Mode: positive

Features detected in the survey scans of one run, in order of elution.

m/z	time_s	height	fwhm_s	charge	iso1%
507.268	920	3.4e1	3	1	36
492.456	920	3.0e1	5	-	-
559.123	920	7.0e1	4	1	39
624.622	920	4.9e1	9	-	-
498.501	920	4.5e1	5	-	-
138.974	920	3.5e1	13	-	-
661.628	920	2.6e1	9	-	-
470.458	920	2.4e1	8	-	-
653.654	920	1.7e1	4	-	-
486.495	920	1.4e1	7	-	-
518.461	921	3.9e1	11	-	-
535.500	921	3.1e1	8	-	-
165.992	921	3.1e1	5	-	-
587.522	921	2.6e1	5	-	-
500.507	921	2.2e1	4	-	-
103.964	921	1.8e1	3	-	-
399.306	921	1.0e1	5	-	-
632.609	921	5.8e1	9	-	-
609.603	921	3.8e1	4	-	-
691.688	921	2.0e1	8	-	-
679.686	921	1.6e1	7	-	-
313.913	921	1.4e1	5	-	-
502.421	921	1.2e1	6	-	-
603.407	921	1.1e1	5	-	-
302.892	921	1.0e1	7	-	-
666.672	922	2.9e1	3	-	-
573.509	922	2.6e1	10	-	-
598.500	922	2.2e1	3	-	-
599.512	922	2.1e1	4	-	-
110.017	922	1.9e1	5	-	-
105.954	922	1.5e1	4	-	-
429.310	922	1.4e1	6	-	-
125.973	922	1.2e1	12	-	-
634.620	922	6.6e1	10	1	52
496.484	922	6.3e1	5	-	-
427.295	922	5.9e1	11	-	-
642.586	922	3.6e1	4	-	-
702.679	922	3.3e1	3	-	-
586.518	922	3.1e1	7	-	-
639.647	922	2.8e1	6	-	-
117.958	922	2.7e1	5	-	-
659.630	922	2.0e1	5	-	-
728.711	922	1.7e1	5	-	-
693.690	922	1.7e1	5	-	-
757.722	922	9.1e0	5	-	-
512.508	923	6.0e1	9	1	39
243.883	923	5.6e1	3	-	-
506.468	923	4.5e1	7	-	-
664.644	923	4.3e1	9	-	-
595.595	923	4.2e1	9	-	-
555.561	923	3.3e1	4	-	-
468.445	923	3.2e1	11	-	-
490.437	923	1.7e1	3	-	-
458.456	923	1.4e1	4	-	-
560.514	923	6.7e1	7	-	-
526.517	923	6.6e1	7	-	-
563.528	923	4.2e1	14	-	-
549.508	923	4.2e1	4	-	-
579.556	923	3.8e1	15	-	-
581.576	923	3.7e1	10	-	-
591.560	923	3.6e1	10	-	-
452.408	923	2.1e1	3	-	-
113.514	923	1.3e1	5	-	-
577.545	924	4.5e1	11	-	-
525.506	924	4.4e1	5	-	-
674.647	924	3.6e1	6	-	-
670.620	924	2.9e1	6	-	-
619.586	924	2.6e1	4	-	-
711.650	924	1.0e1	5	-	-
113.963	924	8.7e0	3	-	-
508.477	924	6.3e1	12	-	-
100.010	924	4.7e1	23	-	-
497.484	924	2.5e1	4	-	-
684.646	924	2.4e1	8	-	-
245.875	924	2.3e1	5	-	-
712.650	924	2.3e1	8	-	-
596.594	925	5.9e1	7	-	-
537.514	925	4.8e1	14	-	-
553.549	925	4.2e1	9	-	-
325.264	925	3.2e1	5	-	-
542.550	925	2.9e1	3	-	-
571.485	925	1.7e1	6	-	-
406.334	925	1.6e1	5	-	-
341.262	925	1.1e1	3	-	-
648.625	925	5.7e1	11	-	-
660.629	925	5.7e1	12	-	-
652.673	925	3.4e1	5	1	60
558.484	925	3.1e1	4	-	-
659.608	925	3.1e1	5	-	-
478.428	925	2.2e1	11	-	-
456.452	925	1.7e1	9	-	-
188.979	925	1.0e1	3	-	-
620.601	926	7.1e1	12	-	-
676.658	926	4.3e1	10	-	-
619.594	926	3.7e1	3	-	-
649.646	926	3.1e1	5	-	-
570.574	926	2.9e1	4	-	-
521.473	926	2.7e1	6	-	-
519.466	926	1.5e1	3	-	-
101.069	926	6.3e1	19	-	-
551.532	926	4.9e1	3	-	-
644.609	926	4.4e1	6	-	-
589.541	926	3.6e1	12	-	-
672.625	926	3.5e1	3	-	-
656.605	926	3.0e1	3	-	-
527.527	926	2.6e1	3	-	-
186.980	927	5.2e1	10	-	-
654.603	927	2.4e1	4	-	-
507.473	927	2.0e1	6	-	-
728.686	927	1.7e1	5	-	-
646.620	928	6.0e1	6	1	52
617.581	928	3.4e1	7	-	-
690.679	928	2.9e1	3	-	-
481.456	928	2.1e1	3	-	-
508.483	928	6.7e1	5	1	46
622.614	928	6.4e1	8	-	-
574.524	928	6.2e1	6	-	-
560.504	928	5.6e1	5	1	43
642.603	928	3.6e1	4	-	-
427.288	928	3.1e1	3	-	-
714.690	928	2.3e1	8	-	-
103.957	928	2.1e1	19	-	-
602.561	929	6.3e1	9	1	53
520.481	929	5.9e1	10	-	-
638.644	929	4.9e1	6	-	-
664.655	929	4.3e1	4	-	-
549.512	929	3.9e1	9	-	-
666.685	929	3.4e1	3	-	-
369.295	929	2.3e1	6	-	-
483.461	929	2.0e1	5	-	-
630.573	929	5.3e1	6	-	-
621.595	929	4.7e1	6	-	-
658.606	929	4.0e1	5	-	-
413.270	929	2.9e1	9	-	-
226.953	929	2.5e1	7	-	-
383.272	930	5.3e1	2	-	-
539.535	930	5.0e1	11	-	-
182.963	930	5.0e1	8	-	-
674.651	930	4.6e1	5	-	-
579.561	930	4.2e1	3	-	-
223.980	930	3.7e1	5	-	-
146.977	930	2.4e1	9	-	-
565.548	930	5.3e1	8	-	-
609.600	930	5.1e1	8	-	-
605.574	930	4.6e1	16	-	-
486.485	930	2.3e1	9	-	-
157.082	931	6.2e1	28	-	-
610.618	931	6.0e1	5	-	-
523.505	931	4.4e1	3	-	-
556.561	931	3.1e1	8	-	-
470.463	931	3.0e1	7	-	-
115.963	931	3.0e1	11	-	-
643.565	931	2.5e1	6	-	-
602.550	931	6.9e1	5	-	-
506.464	931	5.0e1	5	-	-
553.539	931	4.8e1	7	-	-
563.525	931	4.6e1	9	-	-
619.578	931	4.2e1	4	-	-
598.519	931	2.8e1	3	-	-
492.450	931	2.8e1	9	-	-
671.641	931	2.1e1	5	-	-
577.546	932	5.4e1	5	-	-
593.576	932	4.6e1	19	-	-
541.548	932	4.0e1	15	-	-
600.537	932	3.8e1	4	-	-
143.067	932	3.1e1	20	-	-
498.498	932	5.2e1	15	-	-
581.570	932	3.6e1	4	-	-
537.514	933	4.6e1	4	-	-
652.659	933	4.5e1	4	-	-
628.570	933	4.5e1	11	-	-
383.272	933	2.1e1	3	-	-
627.567	933	2.1e1	2	-	-
469.445	933	1.1e1	5	-	-
525.508	933	4.0e1	10	-	-
527.534	933	3.3e1	5	-	-
521.491	933	2.8e1	4	-	-
100.960	933	1.7e1	5	-	-
493.452	933	1.3e1	6	-	-
618.590	934	6.8e1	13	-	-
662.648	934	6.6e1	12	1	51
648.634	934	5.9e1	8	-	-
646.614	934	5.9e1	13	-	-
512.509	934	5.9e1	15	-	-
616.577	934	5.4e1	3	-	-
664.665	934	5.2e1	5	-	-
675.656	934	3.7e1	5	-	-
561.516	934	3.5e1	11	-	-
223.986	934	3.2e1	5	-	-
611.629	934	2.6e1	3	-	-
494.808	934	1.4e1	4	-	-
531.460	934	1.3e1	4	-	-
630.594	934	5.5e1	6	-	-
603.561	934	4.9e1	3	-	-
674.632	934	4.4e1	3	-	-
468.439	934	2.3e1	9	-	-
514.519	934	2.2e1	7	-	-
730.680	934	1.9e1	8	-	-
585.510	934	1.5e1	6	-	-
632.599	935	6.8e1	9	-	-
650.644	935	6.7e1	9	-	-
579.562	935	5.5e1	6	-	-
551.531	935	5.3e1	16	-	-
676.673	935	4.8e1	4	1	52
656.612	935	3.6e1	8	-	-
706.715	935	2.5e1	9	-	-
728.705	935	2.4e1	3	-	-
114.016	935	1.7e1	5	-	-
560.509	935	7.0e1	5	-	-
186.980	935	5.1e1	11	-	-
539.523	935	5.1e1	11	-	-
714.667	935	2.5e1	4	-	-
101.008	935	2.5e1	14	-	-
497.479	935	2.3e1	10	-	-
748.711	935	1.6e1	3	-	-
265.967	935	1.4e1	6	-	-
472.468	935	1.3e1	6	-	-
141.982	936	6.5e1	6	-	-
546.489	936	5.1e1	4	-	-
652.666	936	4.2e1	7	-	-
688.662	936	3.8e1	3	-	-
625.628	936	3.2e1	3	-	-
513.512	936	2.6e1	6	-	-
138.979	936	2.3e1	4	-	-
457.323	936	2.2e1	3	-	-
599.647	936	1.3e1	4	-	-
595.595	936	4.7e1	11	-	-
619.580	936	4.2e1	2	-	-
598.507	936	3.2e1	5	-	-
629.561	936	2.4e1	6	-	-
452.408	936	1.4e1	7	-	-
494.465	937	5.1e1	12	-	-
633.607	937	4.2e1	12	-	-
306.891	937	1.9e1	7	-	-
485.486	937	1.8e1	8	-	-
717.694	937	1.7e1	5	-	-
443.325	937	1.4e1	6	-	-
553.549	937	5.7e1	3	-	-
586.533	937	5.2e1	8	-	-
572.517	937	4.6e1	15	-	-
623.633	937	4.2e1	4	-	-
575.538	937	3.4e1	4	-	-
146.982	937	3.1e1	7	-	-
601.537	937	2.8e1	5	-	-
714.684	937	2.5e1	4	-	-
641.569	937	1.5e1	4	-	-
101.964	937	1.4e1	4	-	-
506.468	938	4.6e1	5	-	-
509.481	938	2.5e1	10	-	-
486.491	938	1.9e1	4	-	-
165.984	938	1.9e1	4	-	-
653.657	938	1.8e1	4	-	-
136.023	938	1.6e1	5	-	-
768.685	938	1.6e1	5	-	-
741.705	938	1.4e1	6	-	-
648.638	938	7.0e1	5	1	52
644.598	938	5.2e1	3	-	-
498.494	938	5.0e1	21	-	-
556.573	938	4.5e1	8	-	-
591.556	938	4.3e1	4	-	-
665.664	938	3.7e1	8	-	-
511.509	938	3.5e1	5	-	-
706.704	938	3.0e1	4	-	-
691.676	938	2.6e1	7	-	-
165.990	938	2.2e1	6	-	-
457.333	938	1.8e1	5	-	-
531.453	938	1.3e1	4	-	-
520.477	939	6.5e1	7	-	-
650.650	939	5.9e1	4	-	-
658.620	939	5.5e1	25	-	-
593.566	939	4.7e1	9	-	-
569.575	939	3.9e1	9	-	-
668.627	939	2.8e1	5	-	-
657.612	939	2.1e1	5	-	-
661.452	939	1.5e1	4	-	-
141.981	939	6.4e1	10	-	-
603.554	939	3.5e1	7	-	-
533.476	939	2.7e1	5	-	-
480.441	939	2.6e1	3	-	-
456.444	939	2.2e1	4	-	-
440.411	939	1.2e1	4	-	-
560.512	940	7.0e1	4	-	-
635.623	940	5.9e1	28	-	-
674.651	940	5.4e1	5	1	53
553.539	940	5.2e1	3	-	-
487.352	940	1.4e1	5	-	-
525.512	940	3.9e1	5	-	-
642.573	940	3.6e1	5	-	-
413.273	940	3.4e1	7	-	-
730.701	940	2.5e1	5	-	-
616.571	941	6.9e1	3	-	-
496.488	941	5.5e1	5	-	-
223.990	941	2.7e1	3	-	-
587.521	941	2.6e1	11	-	-
643.594	941	2.4e1	5	-	-
472.477	941	2.0e1	5	-	-
507.455	941	1.9e1	5	-	-
284.904	941	1.6e1	4	-	-
624.632	941	6.2e1	18	-	-
621.609	941	5.3e1	7	-	-
537.508	941	4.4e1	12	-	-
528.530	941	3.1e1	3	-	-
584.496	941	2.6e1	4	-	-
500.510	941	2.1e1	5	-	-
532.480	942	5.0e1	26	-	-
661.641	942	3.2e1	4	-	-
521.486	942	3.0e1	5	-	-
129.982	942	1.5e1	6	-	-
101.964	942	1.3e1	5	-	-
662.638	942	6.1e1	11	-	-
672.640	942	5.2e1	9	-	-
579.554	942	5.2e1	4	-	-
542.546	942	4.2e1	5	-	-
718.702	942	3.9e1	16	-	-
535.491	942	2.9e1	5	-	-
385.342	942	2.8e1	8	-	-
103.956	942	2.5e1	5	-	-
499.484	942	1.9e1	5	-	-
526.517	943	6.8e1	3	-	-
226.950	943	5.0e1	7	-	-
581.579	943	4.3e1	4	-	-
645.603	943	4.0e1	8	-	-
670.623	943	3.5e1	7	-	-
700.673	943	3.5e1	4	-	-
523.498	943	3.2e1	6	-	-
706.696	943	3.0e1	4	-	-
659.629	943	2.7e1	4	-	-
553.546	943	5.8e1	25	-	-
628.587	943	4.7e1	3	-	-
591.549	943	4.6e1	3	-	-
649.634	943	4.3e1	2	-	-
670.608	943	3.4e1	6	-	-
146.979	943	3.1e1	9	-	-
497.498	943	2.3e1	5	-	-
759.733	943	1.5e1	5	-	-
617.425	943	1.4e1	6	-	-
658.608	944	4.6e1	6	-	-
549.506	944	4.4e1	21	-	-
494.458	944	4.4e1	7	-	-
631.593	944	4.2e1	8	-	-
619.596	944	4.1e1	7	-	-
684.629	944	3.8e1	4	-	-
158.965	944	3.5e1	10	-	-
716.695	944	3.3e1	9	-	-
626.547	944	3.2e1	6	-	-
726.682	944	2.1e1	12	-	-
115.964	944	1.8e1	9	-	-
456.455	944	1.5e1	4	-	-
517.435	944	1.4e1	5	-	-
186.151	944	1.1e1	4	-	-
560.504	944	6.1e1	7	-	-
565.536	944	5.1e1	4	-	-
600.535	944	5.0e1	8	-	-
704.704	944	3.3e1	4	-	-
514.521	944	2.9e1	4	-	-
471.337	944	1.4e1	5	-	-
567.558	945	6.1e1	29	-	-
637.629	945	5.6e1	13	-	-
652.663	945	5.1e1	3	-	-
589.538	945	4.4e1	3	-	-
686.650	945	4.3e1	8	-	-
525.519	945	4.2e1	4	-	-
186.978	945	3.6e1	8	-	-
533.491	945	2.9e1	4	-	-
587.512	945	2.8e1	5	-	-
306.894	945	1.9e1	4	-	-
662.652	945	6.6e1	9	-	-
530.449	945	2.4e1	7	-	-
383.268	945	1.6e1	4	-	-
630.594	946	6.2e1	4	-	-
512.510	946	5.5e1	5	-	-
674.660	946	4.7e1	3	-	-
226.954	946	4.0e1	4	-	-
223.983	946	3.0e1	5	-	-
500.504	946	2.6e1	5	-	-
744.731	946	1.9e1	4	-	-
557.469	946	1.4e1	9	-	-
611.496	946	1.0e1	3	-	-
534.495	946	6.9e1	14	-	-
644.599	946	6.6e1	7	-	-
614.556	946	5.7e1	10	-	-
581.568	946	5.6e1	17	-	-
129.986	946	1.6e1	8	-	-
170.093	946	1.0e1	4	-	-
520.476	947	5.1e1	4	-	-
656.600	947	4.4e1	13	1	61
514.528	947	3.2e1	6	-	-
114.013	947	1.3e1	3	-	-
577.544	947	5.8e1	4	-	-
690.676	947	5.4e1	12	-	-
688.668	947	5.1e1	5	-	-
484.479	947	3.8e1	4	-	-
572.496	947	3.7e1	4	-	-
665.649	947	3.6e1	5	-	-
480.434	947	3.3e1	3	-	-
659.602	947	3.0e1	11	-	-
689.652	947	3.0e1	4	-	-
671.608	947	2.1e1	4	-	-
502.430	947	1.3e1	6	-	-
105.951	947	1.1e1	3	-	-
